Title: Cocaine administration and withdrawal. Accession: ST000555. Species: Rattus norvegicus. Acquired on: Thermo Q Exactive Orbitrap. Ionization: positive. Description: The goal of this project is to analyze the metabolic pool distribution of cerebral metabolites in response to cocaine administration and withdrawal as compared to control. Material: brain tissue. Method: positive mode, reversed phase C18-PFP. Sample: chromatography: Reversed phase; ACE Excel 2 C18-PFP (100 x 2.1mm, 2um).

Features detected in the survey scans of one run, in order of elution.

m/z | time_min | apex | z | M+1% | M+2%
972.2 | 4.21 | 7.0e4 | - | - | -
884.3 | 4.21 | 5.3e4 | 1 | 87 | -
852.5 | 4.21 | 3.9e4 | 1 | 68 | -
945.1 | 4.21 | 3.4e4 | 1 | 90 | -
851.6 | 4.21 | 3.4e4 | - | - | -
961.8 | 4.21 | 3.2e4 | - | - | -
928.1 | 4.22 | 1.1e5 | - | - | -
969.0 | 4.22 | 9.7e4 | - | - | -
969.6 | 4.22 | 8.7e4 | - | - | -
961.2 | 4.22 | 5.4e4 | 1 | 51 | -
224.2 | 4.22 | 4.7e4 | - | - | -
971.6 | 4.22 | 4.7e4 | - | - | -
300.3 | 4.22 | 4.3e4 | - | - | -
935.4 | 4.22 | 4.3e4 | - | - | -
873.5 | 4.22 | 4.3e4 | - | - | -
879.3 | 4.22 | 4.1e4 | - | - | -
828.3 | 4.22 | 4.0e4 | 1 | 49 | -
872.8 | 4.22 | 3.7e4 | 1 | 85 | -
978.2 | 4.22 | 3.5e4 | - | - | -
987.9 | 4.22 | 3.0e4 | - | - | -
864.6 | 4.22 | 9.7e4 | 1 | 68 | 28
709.6 | 4.22 | 6.9e4 | 1 | 39 | 16
932.0 | 4.22 | 6.4e4 | - | - | -
473.4 | 4.22 | 5.6e4 | - | - | -
935.9 | 4.22 | 4.8e4 | 1 | 83 | -
960.3 | 4.22 | 4.2e4 | - | - | -
815.5 | 4.22 | 3.9e4 | - | - | -
876.8 | 4.22 | 3.8e4 | 1 | 49 | -
980.9 | 4.22 | 3.8e4 | 1 | 67 | -
944.5 | 4.22 | 3.5e4 | - | - | -
746.5 | 4.22 | 3.5e4 | 1 | 53 | -
851.2 | 4.22 | 3.4e4 | - | - | -
948.9 | 4.22 | 3.2e4 | - | - | -
870.1 | 4.23 | 1.3e5 | 1 | 31 | -
938.0 | 4.23 | 5.7e4 | - | - | -
462.0 | 4.23 | 3.7e4 | - | - | -
950.7 | 4.23 | 3.2e4 | 1 | 95 | -
932.4 | 4.24 | 8.8e4 | - | - | -
938.9 | 4.24 | 7.3e4 | - | - | -
286.2 | 4.24 | 7.3e4 | - | - | -
937.8 | 4.24 | 6.3e4 | - | - | -
732.2 | 4.24 | 4.2e4 | - | - | -
287.2 | 4.24 | 3.9e4 | - | - | -
952.5 | 4.24 | 3.6e4 | 1 | 95 | -
209.0 | 4.24 | 3.2e4 | - | - | -
493.5 | 4.25 | 1.4e5 | - | - | -
494.3 | 4.25 | 8.7e4 | - | - | -
495.4 | 4.25 | 5.4e4 | - | - | -
489.1 | 4.25 | 4.4e4 | 1 | 30 | -
330.3 | 4.25 | 3.8e4 | - | - | -
804.6 | 4.25 | 3.4e4 | 1 | 61 | -
294.3 | 4.26 | 7.7e4 | - | - | -
488.1 | 4.26 | 7.1e4 | - | - | -
482.3 | 4.26 | 4.9e4 | - | - | -
814.3 | 4.26 | 3.4e4 | - | - | -
176.2 | 4.26 | 3.6e4 | - | - | -
503.8 | 4.27 | 4.1e4 | - | - | -
914.3 | 4.28 | 9.9e4 | - | - | -
502.8 | 4.28 | 7.5e4 | - | - | -
491.3 | 4.28 | 5.1e4 | - | - | -
510.3 | 4.28 | 4.9e4 | 1 | 27 | -
760.3 | 4.28 | 4.4e4 | 1 | 36 | -
753.6 | 4.28 | 3.8e4 | 1 | 38 | -
833.6 | 4.28 | 3.5e4 | - | - | -
868.4 | 4.28 | 3.3e4 | 1 | 77 | -
771.3 | 4.28 | 6.0e4 | - | - | -
766.0 | 4.28 | 4.7e4 | - | - | -
780.9 | 4.28 | 3.4e4 | - | - | -
506.2 | 4.29 | 5.5e4 | - | - | -
512.3 | 4.29 | 4.8e4 | - | - | -
828.2 | 4.29 | 4.4e4 | - | - | -
838.8 | 4.29 | 4.0e4 | 1 | 67 | -
989.7 | 4.30 | 8.1e4 | - | - | -
988.3 | 4.30 | 6.1e4 | - | - | -
518.5 | 4.30 | 6.1e4 | - | - | -
920.9 | 4.30 | 5.4e4 | - | - | -
775.9 | 4.30 | 4.9e4 | 1 | 38 | -
517.5 | 4.30 | 4.5e4 | - | - | -
991.7 | 4.30 | 3.8e4 | - | - | -
916.8 | 4.31 | 9.9e4 | 1 | 74 | -
986.8 | 4.31 | 8.9e4 | - | - | -
989.2 | 4.31 | 7.3e4 | 1 | 43 | -
986.1 | 4.31 | 6.2e4 | - | - | -
993.9 | 4.31 | 5.6e4 | - | - | -
995.3 | 4.31 | 3.9e4 | - | - | -
538.4 | 4.32 | 8.9e4 | - | - | -
984.2 | 4.32 | 7.7e4 | - | - | -
526.4 | 4.32 | 5.9e4 | - | - | -
324.1 | 4.32 | 4.4e4 | 1 | 27 | -
797.4 | 4.32 | 3.3e4 | 1 | 52 | -
307.2 | 4.32 | 1.1e5 | 1 | 20 | -
532.1 | 4.32 | 8.6e4 | - | - | -
178.0 | 4.32 | 7.7e4 | - | - | -
996.6 | 4.32 | 7.6e4 | 1 | 60 | -
533.1 | 4.32 | 7.2e4 | 1 | 15 | -
539.5 | 4.32 | 6.4e4 | - | - | -
520.7 | 4.32 | 5.2e4 | - | - | -
992.5 | 4.32 | 5.0e4 | - | - | -
753.8 | 4.32 | 3.1e4 | - | - | -
782.8 | 4.33 | 4.2e4 | - | - | -
160.3 | 4.33 | 4.1e4 | - | - | -
329.3 | 4.33 | 3.2e4 | - | - | -
535.4 | 4.34 | 5.6e4 | - | - | -
554.1 | 4.34 | 5.0e4 | - | - | -
819.6 | 4.34 | 4.8e4 | - | - | -
394.4 | 4.34 | 1.0e5 | 1 | 32 | -
546.8 | 4.34 | 7.3e4 | - | - | -
547.8 | 4.34 | 5.3e4 | - | - | -
952.0 | 4.35 | 3.9e4 | - | - | -
561.4 | 4.36 | 7.9e4 | - | - | -
380.3 | 4.36 | 7.0e4 | 1 | 31 | 20
562.4 | 4.36 | 4.9e4 | - | - | -
568.8 | 4.36 | 4.6e4 | - | - | -
841.4 | 4.36 | 3.1e4 | - | - | -
938.2 | 4.36 | 7.7e4 | 1 | 43 | -
953.5 | 4.36 | 7.4e4 | 1 | 51 | -
932.8 | 4.36 | 5.6e4 | - | - | -
943.8 | 4.36 | 5.2e4 | 1 | 86 | -
946.5 | 4.36 | 4.3e4 | - | - | -
430.2 | 4.36 | 3.4e4 | - | - | -
951.2 | 4.36 | 3.1e4 | - | - | -
850.8 | 4.37 | 3.4e4 | 1 | 43 | -
583.5 | 4.38 | 4.5e4 | 1 | 45 | -
577.3 | 4.38 | 4.2e4 | - | - | -
441.1 | 4.38 | 3.9e4 | - | - | -
564.5 | 4.38 | 3.5e4 | - | - | -
576.0 | 4.38 | 4.0e4 | - | - | -
436.3 | 4.38 | 3.7e4 | 1 | 42 | -
231.1 | 4.39 | 5.2e4 | - | - | -
987.8 | 4.40 | 9.9e4 | 1 | 40 | -
983.1 | 4.40 | 9.7e4 | - | - | -
242.0 | 4.40 | 8.0e4 | - | - | -
590.8 | 4.40 | 7.0e4 | 1 | 49 | -
977.6 | 4.40 | 4.5e4 | - | - | -
585.2 | 4.40 | 4.3e4 | - | - | -
995.0 | 4.40 | 4.2e4 | - | - | -
920.8 | 4.41 | 1.3e5 | - | - | -
921.9 | 4.41 | 1.2e5 | 1 | 57 | -
96.0 | 4.41 | 9.0e4 | - | - | -
930.4 | 4.41 | 8.5e4 | - | - | -
989.7 | 4.41 | 7.6e4 | - | - | -
865.8 | 4.41 | 5.4e4 | - | - | -
928.9 | 4.41 | 5.0e4 | - | - | -
914.0 | 4.41 | 4.8e4 | - | - | -
998.6 | 4.41 | 4.6e4 | - | - | -
927.8 | 4.41 | 4.5e4 | - | - | -
936.9 | 4.41 | 3.4e4 | - | - | -
478.2 | 4.41 | 3.2e4 | - | - | -
611.3 | 4.41 | 1.3e5 | 1 | 28 | -
909.6 | 4.41 | 1.2e5 | 1 | 32 | -
463.0 | 4.41 | 9.1e4 | - | - | -
922.5 | 4.41 | 8.8e4 | - | - | -
605.5 | 4.41 | 7.0e4 | 1 | 42 | -
995.5 | 4.41 | 6.0e4 | - | - | -
956.6 | 4.41 | 5.7e4 | - | - | -
599.8 | 4.41 | 4.9e4 | - | - | -
772.3 | 4.41 | 4.1e4 | - | - | -
837.7 | 4.41 | 3.9e4 | - | - | -
347.2 | 4.41 | 3.4e4 | - | - | -
933.7 | 4.41 | 3.3e4 | - | - | -
854.7 | 4.41 | 3.3e4 | 1 | 83 | -
767.7 | 4.41 | 3.1e4 | - | - | -
759.4 | 4.42 | 7.2e4 | 1 | 37 | 18
770.6 | 4.42 | 6.9e4 | - | - | -
827.1 | 4.42 | 5.2e4 | 1 | 45 | -
872.4 | 4.42 | 4.5e4 | 1 | 44 | -
696.3 | 4.42 | 4.2e4 | 1 | 65 | -
746.1 | 4.42 | 3.6e4 | 1 | 75 | -
766.4 | 4.42 | 3.6e4 | - | - | -
458.6 | 4.42 | 3.5e4 | - | - | -
795.7 | 4.42 | 3.4e4 | - | - | -
737.3 | 4.42 | 3.3e4 | - | - | -
996.8 | 4.43 | 8.0e4 | - | - | -
614.5 | 4.43 | 4.9e4 | - | - | -
620.2 | 4.43 | 4.7e4 | - | - | -
699.7 | 4.43 | 3.8e4 | - | - | -
764.8 | 4.43 | 3.8e4 | - | - | -
993.3 | 4.43 | 3.7e4 | - | - | -
626.0 | 4.44 | 1.2e5 | 1 | 26 | -
997.6 | 4.44 | 8.5e4 | - | - | -
474.0 | 4.44 | 7.2e4 | - | - | -
802.9 | 4.44 | 3.2e4 | - | - | -
485.1 | 4.44 | 1.2e5 | - | - | -
486.3 | 4.44 | 1.2e5 | - | - | -
640.7 | 4.44 | 1.1e5 | - | - | -
971.4 | 4.44 | 7.3e4 | - | - | -
991.5 | 4.44 | 4.9e4 | 1 | 75 | -
976.0 | 4.44 | 3.5e4 | - | - | -
230.2 | 4.44 | 3.1e4 | - | - | -
476.3 | 4.44 | 3.1e4 | - | - | -
970.9 | 4.45 | 1.2e5 | 1 | 69 | -
984.1 | 4.45 | 9.1e4 | - | - | -
992.0 | 4.45 | 7.6e4 | - | - | -
256.1 | 4.45 | 3.8e4 | - | - | -
985.8 | 4.45 | 3.8e4 | 1 | 78 | -
978.6 | 4.45 | 3.7e4 | - | - | -
472.3 | 4.45 | 3.5e4 | - | - | -
976.7 | 4.46 | 1.3e5 | - | - | -
655.3 | 4.46 | 1.1e5 | - | - | -
979.3 | 4.46 | 3.6e4 | - | - | -
